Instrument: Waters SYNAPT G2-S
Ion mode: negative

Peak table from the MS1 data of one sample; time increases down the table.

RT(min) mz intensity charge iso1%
4.75 387.203 2.4e3 1 21
4.75 336.027 1.6e3 - -
4.75 199.097 1.1e3 - -
4.75 475.090 9.4e2 1 31
4.75 184.098 6.4e2 - -
4.75 612.205 5.3e2 - -
4.75 238.107 3.2e2 - -
4.76 363.166 1.3e3 1 19
4.76 383.171 7.7e2 - -
4.76 305.023 7.6e2 - -
4.79 198.113 2.1e3 - -
4.79 247.839 8.5e2 - -
4.79 265.145 8.1e2 - -
4.79 218.905 4.7e2 - -
4.79 333.612 3.9e2 - -
4.79 375.167 3.7e2 - -
4.79 152.917 3.6e2 - -
4.79 333.719 3.5e2 - -
4.79 462.966 3.5e2 - -
4.79 333.750 3.4e2 - -
4.79 333.662 3.3e2 - -
4.79 400.995 2.9e2 - -
4.81 361.187 1.3e3 1 27
4.81 385.187 1.3e3 1 15
4.81 695.184 4.5e2 - -
4.81 253.144 4.3e2 - -
4.81 453.960 4.1e2 - -
4.83 347.172 2.2e3 1 19
4.83 225.055 9.3e2 - -
4.83 223.040 9.3e2 - -
4.83 337.009 4.2e2 - -
4.83 200.129 3.4e2 - -
4.83 333.033 3.3e2 - -
4.83 343.086 3.2e2 - -
4.83 431.229 3.2e2 - -
4.83 333.682 2.9e2 - -
4.83 333.622 2.9e2 - -
4.83 196.050 2.7e2 - -
4.84 377.197 2.2e3 1 23
4.84 195.045 7.0e2 - -
4.84 514.929 4.5e2 - -
4.84 572.909 3.3e2 - -
4.84 285.076 3.0e2 - -
4.84 648.802 2.9e2 - -
4.86 488.161 4.7e3 1 32
4.86 186.114 3.3e3 1 11
4.86 359.118 1.9e3 - -
4.86 586.129 1.7e3 1 22
4.86 608.112 6.4e2 - -
4.86 208.053 5.2e2 - -
4.86 252.042 4.2e2 - -
4.86 267.160 4.2e2 - -
4.86 459.093 4.0e2 1 38
4.86 271.062 3.9e2 - -
4.86 368.118 2.8e2 - -
4.86 566.889 2.7e2 - -
4.88 452.958 2.2e3 - -
4.88 209.060 8.0e2 - -
4.88 321.156 7.2e2 - -
4.88 689.007 5.8e2 1 43
4.88 284.151 4.7e2 - -
4.88 347.209 4.7e2 - -
4.88 384.024 4.4e2 - -
4.88 421.157 4.0e2 - -
4.90 264.074 4.4e3 - -
4.90 433.209 3.5e3 1 24
4.90 509.108 9.4e2 - -
4.90 215.002 8.4e2 - -
4.90 210.077 6.3e2 - -
4.90 395.170 5.0e2 - -
4.90 266.070 4.7e2 - -
4.90 553.159 4.5e2 - -
4.90 242.140 4.5e2 - -
4.90 257.176 4.2e2 - -
4.90 503.145 4.0e2 - -
4.90 531.175 3.8e2 - -
4.90 474.129 3.8e2 - -
4.90 333.654 3.5e2 - -
4.90 457.158 3.1e2 - -
4.90 393.157 2.7e2 - -
4.91 747.383 3.6e3 1 34
4.91 441.176 3.4e3 1 17
4.91 224.047 1.2e3 - -
4.91 515.120 8.8e2 - -
4.91 769.366 8.7e2 - -
4.91 439.161 7.8e2 - -
4.91 391.198 5.8e2 - -
4.91 471.156 5.8e2 - -
4.91 179.056 5.3e2 - -
4.91 411.168 5.3e2 - -
4.91 409.165 5.0e2 - -
4.91 555.105 4.8e2 - -
4.91 607.069 4.5e2 - -
4.91 613.083 4.5e2 - -
4.91 577.118 4.1e2 - -
4.91 473.113 3.9e2 - -
4.91 290.108 3.9e2 - -
4.91 251.097 3.4e2 - -
4.91 857.185 2.9e2 - -
4.91 559.115 2.9e2 - -
4.93 425.182 3.7e3 1 17
4.93 323.162 9.1e2 - -
4.93 365.023 3.9e2 - -
4.93 299.056 2.7e2 - -
4.95 263.129 3.4e3 1 17
4.95 351.019 2.7e3 1 24
4.95 219.139 6.5e2 - -
4.95 333.035 3.2e2 2 50
4.95 389.772 2.9e2 - -
4.98 256.156 9.3e2 - -
4.98 273.171 7.0e2 - -
4.98 379.036 4.4e2 - -
4.98 360.075 3.3e2 - -
4.98 135.045 3.2e2 - -
4.98 196.052 3.1e2 - -
4.98 333.715 3.0e2 - -
4.99 243.124 2.4e3 - -
4.99 361.151 2.3e3 1 23
4.99 417.213 7.3e2 - -
4.99 288.126 6.2e2 - -
4.99 429.214 4.7e2 - -
4.99 204.067 3.6e2 - -
4.99 391.104 3.0e2 - -
5.01 387.203 4.4e3 1 19
5.01 223.061 2.2e3 - -
5.01 199.097 2.0e3 1 18
5.01 443.067 1.3e3 - -
5.01 221.079 1.2e3 - -
5.01 319.047 6.7e2 - -
5.01 179.071 5.7e2 - -
5.01 221.118 5.6e2 - -
5.01 135.081 3.3e2 - -
5.03 268.155 1.8e3 1 22
5.03 385.187 1.8e3 1 19
5.03 365.034 7.2e2 - -
5.03 381.229 5.8e2 - -
5.03 483.107 5.1e2 - -
5.03 457.163 3.6e2 - -
5.03 857.176 3.4e2 - -
5.03 663.267 3.0e2 - -
5.03 218.081 2.7e2 - -
5.04 215.108 2.0e3 1 18
5.04 379.048 1.1e3 - -
5.04 461.074 8.3e2 - -
5.04 457.078 4.3e2 - -
5.04 327.086 3.1e2 - -
5.06 245.119 1.0e3 - -
5.06 227.108 7.7e2 - -
5.06 432.222 4.5e2 - -
5.06 395.028 3.0e2 - -
5.06 421.115 2.8e2 - -
5.08 284.151 1.8e3 - -
5.08 456.159 1.3e3 - -
5.08 393.161 5.0e2 1 34
5.08 507.116 4.9e2 - -
5.08 485.134 4.8e2 - -
5.08 347.187 4.6e2 1 21
5.08 425.145 3.8e2 - -
5.08 286.166 3.2e2 - -
5.10 256.156 2.3e3 1 15
5.10 509.041 7.9e2 - -
5.10 285.136 4.2e2 - -
5.10 367.014 4.0e2 - -
5.10 359.173 3.4e2 - -
5.11 288.182 9.2e2 - -
5.11 320.155 7.1e2 - -
5.11 323.137 6.4e2 - -
5.11 373.098 4.5e2 - -
5.11 387.113 4.0e2 - -
5.11 511.050 3.2e2 - -
5.13 347.207 6.2e2 - -
5.13 134.895 4.7e2 - -
5.13 521.132 4.1e2 - -
5.13 270.830 3.2e2 - -
5.13 357.005 2.9e2 - -
5.13 136.892 2.8e2 - -
5.16 266.140 3.6e3 1 10
5.16 278.880 6.2e2 - -
5.16 553.194 5.9e2 - -
5.16 248.900 4.9e2 - -
5.16 427.199 4.4e2 - -
5.16 245.859 4.1e2 - -
5.18 180.912 1.5e3 - -
5.18 265.145 1.3e3 - -
5.18 787.271 8.5e2 - -
5.18 232.875 7.4e2 - -
5.18 271.154 3.7e2 - -
5.18 201.113 2.8e2 - -
5.18 374.807 2.8e2 - -
5.19 379.144 1.6e3 1 27
5.19 196.885 4.4e2 - -
5.19 439.162 3.0e2 - -
5.21 203.129 4.8e3 1 10
5.21 448.220 1.5e3 1 20
5.21 240.124 1.3e3 - -
5.21 381.103 1.2e3 1 19
5.21 361.188 9.6e2 - -
5.21 193.036 8.2e2 - -
5.21 451.160 6.1e2 - -
5.21 550.169 5.4e2 - -
